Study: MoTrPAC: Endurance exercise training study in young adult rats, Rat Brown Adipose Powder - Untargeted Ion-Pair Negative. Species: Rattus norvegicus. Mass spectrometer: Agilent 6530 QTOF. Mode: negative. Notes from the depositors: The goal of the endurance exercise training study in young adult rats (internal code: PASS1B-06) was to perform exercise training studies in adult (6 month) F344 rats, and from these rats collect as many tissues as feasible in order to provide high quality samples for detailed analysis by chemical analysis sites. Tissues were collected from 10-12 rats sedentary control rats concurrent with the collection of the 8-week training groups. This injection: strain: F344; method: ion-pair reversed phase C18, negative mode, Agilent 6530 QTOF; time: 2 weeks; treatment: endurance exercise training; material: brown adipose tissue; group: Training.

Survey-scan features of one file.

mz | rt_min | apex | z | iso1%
161.914 | 10.11 | 2.2e3 | - | -
515.088 | 10.11 | 2.1e3 | - | -
871.228 | 10.14 | 3.1e3 | 1 | 36
399.100 | 10.19 | 6.5e3 | 1 | 22
964.229 | 10.19 | 5.0e3 | 1 | 46
338.989 | 10.19 | 4.3e3 | - | -
540.074 | 10.19 | 3.3e3 | 1 | 21
141.017 | 10.19 | 2.8e3 | - | -
124.984 | 10.23 | 5.2e3 | - | -
467.183 | 10.23 | 2.4e3 | 1 | 28
422.088 | 10.29 | 7.9e3 | 1 | 13
486.877 | 10.29 | 3.6e3 | - | -
702.937 | 10.29 | 2.1e3 | - | -
143.992 | 10.31 | 2.8e3 | - | -
219.978 | 10.31 | 2.2e3 | - | -
326.194 | 10.33 | 4.6e3 | 1 | 19
231.944 | 10.34 | 2.5e3 | - | -
443.251 | 10.34 | 2.3e3 | - | -
225.927 | 10.36 | 3.9e3 | - | -
711.110 | 10.38 | 2.1e3 | - | -
345.135 | 10.39 | 6.5e3 | - | -
311.049 | 10.41 | 2.2e3 | - | -
325.066 | 10.42 | 7.5e3 | - | -
410.044 | 10.42 | 3.8e3 | - | -
388.060 | 10.42 | 3.4e3 | - | -
971.201 | 10.42 | 3.0e3 | 1 | 56
481.977 | 10.42 | 2.6e3 | - | -
289.069 | 10.42 | 2.2e3 | - | -
403.008 | 10.44 | 2.1e3 | - | -
493.107 | 10.49 | 3.9e3 | 1 | 18
462.067 | 10.52 | 3.2e3 | - | -
509.140 | 10.54 | 4.5e3 | 1 | 18
401.899 | 10.54 | 3.3e3 | - | -
130.944 | 10.54 | 2.7e3 | - | -
515.089 | 10.56 | 9.4e3 | 1 | 32
798.235 | 10.56 | 6.2e3 | 1 | 44
600.067 | 10.56 | 5.0e3 | - | -
543.965 | 10.56 | 4.4e3 | 1 | 24
874.112 | 10.56 | 4.1e3 | 1 | 43
628.938 | 10.56 | 3.7e3 | - | -
